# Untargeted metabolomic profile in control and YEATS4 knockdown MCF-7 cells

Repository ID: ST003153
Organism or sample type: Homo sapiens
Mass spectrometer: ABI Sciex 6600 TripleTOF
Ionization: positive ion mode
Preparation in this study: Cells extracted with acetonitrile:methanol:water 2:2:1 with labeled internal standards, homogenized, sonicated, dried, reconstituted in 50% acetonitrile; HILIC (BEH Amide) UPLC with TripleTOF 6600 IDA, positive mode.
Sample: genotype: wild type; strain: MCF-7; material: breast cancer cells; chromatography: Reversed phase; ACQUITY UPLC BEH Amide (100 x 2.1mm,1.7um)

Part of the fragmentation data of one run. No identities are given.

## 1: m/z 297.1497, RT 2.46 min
59.888:25 76.995:25 80.949:25 86.005:75 87.030:25 108.000:25 113.048:25 118.846:25 122.079:50 123.083:100 130.068:25 132.011:75 136.067:75 137.082:25 143.076:25 144.048:25 146.064:25 148.027:25 153.081:25 156.050:25 158.088:50 160.046:25 164.041:25 174.051:50 176.056:75 181.111:75 205.130:50 238.108:100

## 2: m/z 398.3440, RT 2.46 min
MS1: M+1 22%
57.072:1 60.083:18 67.054:1 69.073:1 71.086:1 81.074:1 83.089:3 85.030:100 95.088:1 97.106:1 109.107:1 111.121:1 121.104:2 123.120:1 135.121:1 137.136:1 144.104:3 149.141:1 219.220:2 237.227:3 255.178:1 269.185:1 283.200:2 339.265:4 398.340:43

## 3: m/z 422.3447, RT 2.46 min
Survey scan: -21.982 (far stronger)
44.051:7 60.082:11 67.056:4 85.030:84 109.107:4 110.073:4 110.906:4 121.106:4 125.000:7 135.082:7 136.064:7 139.114:4 144.105:14 156.083:7 160.187:4 170.860:4 179.108:11 184.081:7 201.062:4 211.106:4 212.112:4 219.216:7 223.147:7 255.160:7 339.270:11 363.281:7 398.340:100 407.295:7

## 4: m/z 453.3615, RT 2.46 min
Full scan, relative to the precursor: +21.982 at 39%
41.006:10 50.032:10 61.976:10 67.002:10 85.029:10 95.088:10 136.064:49 142.021:10 155.024:10 172.915:10 181.077:10 190.088:10 191.023:10 209.171:20 222.130:10 231.996:10 262.743:10 273.228:10 278.037:10 278.809:10 281.271:10 283.079:10 283.976:10 322.269:20 384.262:20 422.356:20 435.342:93 453.362:100

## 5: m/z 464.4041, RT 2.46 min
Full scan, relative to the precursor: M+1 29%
60.084:4 74.026:4 74.945:9 81.069:4 86.105:4 100.046:4 110.066:4 121.053:4 125.011:4 136.062:4 156.936:4 166.070:4 167.113:4 170.086:4 178.817:4 179.114:4 184.087:9 185.086:9 208.040:4 222.090:4 228.956:4 251.037:4 273.201:4 292.835:4 386.870:9 441.232:9 453.383:9 464.398:100

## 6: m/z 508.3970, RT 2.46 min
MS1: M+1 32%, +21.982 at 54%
60.083:4 86.103:4 104.109:24 125.000:2 136.066:2 138.820:2 171.143:2 181.030:10 182.911:2 184.083:6 195.004:4 196.016:2 228.036:2 238.885:2 240.112:10 245.063:2 269.033:2 280.273:2 285.076:2 289.263:2 294.287:2 314.306:4 339.299:4 366.223:4 416.230:4 432.692:4 464.398:8 508.403:100

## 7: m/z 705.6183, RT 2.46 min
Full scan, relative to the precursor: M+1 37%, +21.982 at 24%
71.076:1 86.100:3 104.112:2 125.010:1 184.081:100 185.084:8 186.077:1 236.269:1 248.749:1 508.406:5 534.456:1 564.487:1 705.620:22

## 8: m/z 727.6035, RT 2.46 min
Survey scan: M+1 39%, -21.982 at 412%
91.905:9 146.964:5 182.863:5 184.079:94 186.204:5 191.928:5 205.238:5 305.998:9 311.718:5 318.128:5 349.654:9 353.694:5 372.410:5 388.813:5 391.962:5 396.177:5 471.311:5 482.510:5 485.100:5 504.269:5 532.852:5 541.264:5 544.539:9 553.185:5 608.607:9 668.520:40 705.627:26 727.605:100

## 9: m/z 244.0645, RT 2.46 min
65.909:14 69.070:14 79.050:14 84.044:14 101.951:27 118.071:27 119.078:14 121.905:14 130.074:68 135.107:14 136.052:14 143.014:14 155.052:14 155.837:12 156.045:100 158.066:14 159.995:12 161.152:14 163.047:12 163.164:12 164.036:27 166.018:27 168.072:12 169.213:12 185.017:14 205.160:14 206.111:14 239.755:14

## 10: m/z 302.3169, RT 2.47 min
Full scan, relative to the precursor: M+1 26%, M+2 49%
57.073:20 67.008:20 75.048:20 76.034:20 91.068:20 95.084:20 136.064:40 137.069:40 145.184:20 156.055:20 159.799:20 166.078:80 167.086:100 175.167:20 189.099:17 197.090:17 197.910:17 199.241:17 211.049:20 247.182:20 256.108:20 257.117:20 258.091:20 266.295:60 267.165:20 270.136:20 294.726:20 294.912:20

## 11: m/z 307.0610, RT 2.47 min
80.947:2 87.907:2 95.082:2 109.104:3 110.008:2 113.100:2 127.151:2 133.967:2 136.066:100 137.062:2 148.973:2 159.006:3 187.005:2 189.951:1 191.047:2 191.898:1 194.794:2 195.140:1 209.059:2 220.013:2 225.087:2 225.980:2 244.110:2 257.717:2 265.014:2 266.286:2 301.347:2 307.059:2

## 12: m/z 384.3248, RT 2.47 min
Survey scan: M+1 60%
59.051:19 84.044:19 85.032:100 86.091:19 94.085:19 104.101:19 119.032:19 128.011:19 136.067:56 151.043:19 155.897:19 167.872:19 169.974:19 172.863:19 184.024:19 223.219:19 228.261:19 241.224:19 273.263:19 280.275:16 282.090:16 282.789:16 308.995:19 311.244:19 319.699:19 323.189:19 324.372:19 325.258:19

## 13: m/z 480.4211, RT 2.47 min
40.022:20 42.914:20 60.077:20 72.084:20 81.058:20 119.099:20 123.123:20 129.077:20 133.048:20 135.126:20 138.852:20 141.093:20 149.033:20 151.806:20 153.870:20 160.197:20 224.923:20 237.077:20 237.233:40 237.974:20 252.994:20 291.123:20 308.316:20 311.252:20 312.346:20 339.273:100 340.869:20 480.425:100

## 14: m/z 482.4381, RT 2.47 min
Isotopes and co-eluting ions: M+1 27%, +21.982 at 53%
48.049:20 50.972:20 60.083:20 85.030:100 89.873:20 115.091:20 121.105:40 122.907:20 136.064:20 173.220:20 180.067:20 185.872:20 196.802:20 209.159:20 225.874:20 230.876:20 234.733:20 241.244:20 248.071:20 250.170:20 258.067:20 274.035:20 288.819:40 311.274:40 313.273:20 341.290:40 476.914:40 480.364:40

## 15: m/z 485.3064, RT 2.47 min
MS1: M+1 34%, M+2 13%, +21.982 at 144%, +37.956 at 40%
57.035:7 81.074:14 91.943:7 97.095:7 98.983:7 116.939:7 136.059:14 147.083:7 148.096:7 153.015:7 155.019:14 162.104:7 164.167:7 173.027:7 202.086:7 217.791:7 284.111:7 291.104:7 311.274:20 313.288:100 314.272:7 320.680:7 321.327:7 334.257:7 337.920:7 374.863:7 408.888:7 482.433:20

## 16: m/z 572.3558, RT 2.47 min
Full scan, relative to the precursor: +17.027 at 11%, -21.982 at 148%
85.866:20 86.099:40 91.093:20 110.058:20 146.986:20 184.081:100 208.044:20 236.016:20 286.036:20 294.348:20 313.283:40 327.274:20 350.853:20 362.791:20 412.157:17 415.849:17 416.459:17 418.455:17 418.964:17 420.170:17 432.359:20 471.436:20 513.279:40 520.125:20 527.096:20 535.616:20 537.625:20 560.268:20

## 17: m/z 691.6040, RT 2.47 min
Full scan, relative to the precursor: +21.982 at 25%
40.001:12 79.011:12 104.111:12 145.086:12 152.805:12 184.087:100 184.881:12 185.049:12 186.083:12 203.864:12 209.857:12 294.941:12 322.095:12 341.378:12 344.214:12 360.162:12 387.814:12 391.859:23 428.438:23 514.311:12 521.263:12 521.738:12 538.238:12 550.544:12 560.301:12 572.344:23 579.894:12 685.071:23

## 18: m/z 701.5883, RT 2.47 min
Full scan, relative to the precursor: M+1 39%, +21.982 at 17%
86.099:1 184.078:100 683.593:1 701.590:13

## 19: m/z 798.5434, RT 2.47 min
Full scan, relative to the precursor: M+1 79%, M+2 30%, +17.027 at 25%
136.061:100 174.112:6 184.078:59 196.907:6 197.777:3 200.984:3 202.968:3 203.118:3 205.007:3 259.169:3 268.066:3 271.214:3 273.087:3 320.956:6 392.327:6 394.255:6 437.691:6 482.686:6 510.789:6 527.271:6 542.151:6 607.433:6 621.514:6 659.427:6 662.914:6 669.720:6 701.590:35 739.507:6

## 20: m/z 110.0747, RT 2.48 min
42.038:100 45.073:43 49.041:43 51.950:43 54.036:43 56.050:100 56.973:43 58.898:43 62.036:43 63.076:43 66.037:50 71.963:43 72.083:43 73.005:43 77.110:43 79.065:43 81.049:100 82.059:43 83.062:50 85.007:43 91.049:43 92.055:43 93.045:43 94.068:43 95.043:43 99.897:43 102.900:43 104.078:43

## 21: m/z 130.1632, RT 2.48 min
41.040:42 42.047:5 43.057:6 44.050:5 46.065:13 48.008:5 49.039:5 51.025:6 53.040:19 56.051:13 57.070:25 59.049:5 60.057:5 61.958:5 64.075:5 65.043:5 70.068:13 72.083:5 77.041:100 83.049:6 84.050:13 86.100:6 102.048:13 103.054:64 105.034:6 105.898:6 112.957:6 128.054:13

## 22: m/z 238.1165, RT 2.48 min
42.032:1 45.040:1 53.041:1 57.071:2 59.052:3 59.929:1 76.921:1 77.040:1 79.057:2 87.044:2 88.078:1 90.864:1 91.052:1 93.072:4 103.057:4 107.052:2 108.045:2 110.075:1 120.081:100 121.067:1 122.070:1 125.074:2 126.062:3 129.069:1 130.071:1 131.058:1 135.944:2 136.062:2

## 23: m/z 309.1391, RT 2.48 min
59.061:5 70.064:5 87.026:2 91.055:12 95.075:2 100.045:7 115.017:2 116.074:2 120.084:9 122.075:2 123.081:2 128.054:39 130.048:2 131.049:2 132.080:2 136.066:100 137.035:2 138.061:2 142.041:2 145.089:2 146.067:9 147.032:2 158.963:2 159.093:2 166.094:5 174.064:29 177.111:5 263.130:5

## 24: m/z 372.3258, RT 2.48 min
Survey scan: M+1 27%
57.036:1 60.082:10 71.089:2 81.073:2 85.030:100 97.102:2 109.104:1 123.119:2 136.067:3 144.112:1 211.213:3 217.171:1 269.282:1 313.251:7 372.326:14

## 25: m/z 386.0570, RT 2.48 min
57.034:1 60.082:11 62.009:1 65.016:1 67.055:1 69.059:1 71.092:1 81.071:3 83.086:1 85.030:100 94.070:1 95.091:1 108.058:1 109.102:1 115.059:1 116.020:1 119.035:3 123.122:1 127.135:1 130.021:1 133.891:3 136.066:60 144.109:3 147.070:1 153.013:1 207.220:3 327.266:10 372.323:6

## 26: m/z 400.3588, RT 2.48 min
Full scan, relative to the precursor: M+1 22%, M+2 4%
60.083:10 85.030:100 95.088:2 136.067:2 144.105:2 239.244:4 341.280:9 386.340:1 400.359:46

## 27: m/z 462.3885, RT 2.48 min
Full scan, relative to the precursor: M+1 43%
60.083:7 73.052:7 82.038:3 85.030:84 86.099:14 111.984:3 125.000:23 136.066:23 141.078:3 144.111:3 147.066:7 170.066:3 172.935:3 184.076:35 186.832:3 213.075:3 216.192:3 239.246:7 254.043:3 281.318:3 325.314:3 338.101:3 341.033:14 341.282:20 400.359:78 429.101:14 433.260:7 462.384:100

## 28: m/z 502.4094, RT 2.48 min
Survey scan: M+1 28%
54.028:3 60.083:7 67.052:3 69.067:3 77.041:3 79.056:7 81.072:7 85.032:13 92.027:3 93.073:7 95.089:10 104.065:7 106.047:3 121.111:3 122.075:18 123.077:13 135.121:3 136.069:7 147.122:3 149.132:3 163.153:7 164.016:7 171.105:3 184.074:7 194.046:3 313.288:7 462.393:22 502.409:100

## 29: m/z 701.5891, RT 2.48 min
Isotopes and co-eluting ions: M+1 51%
86.100:1 184.080:100 500.493:1 502.400:2 683.568:1 701.586:15

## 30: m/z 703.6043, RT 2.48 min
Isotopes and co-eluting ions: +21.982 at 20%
184.080:100 185.080:1 685.590:2 701.590:3 703.609:15
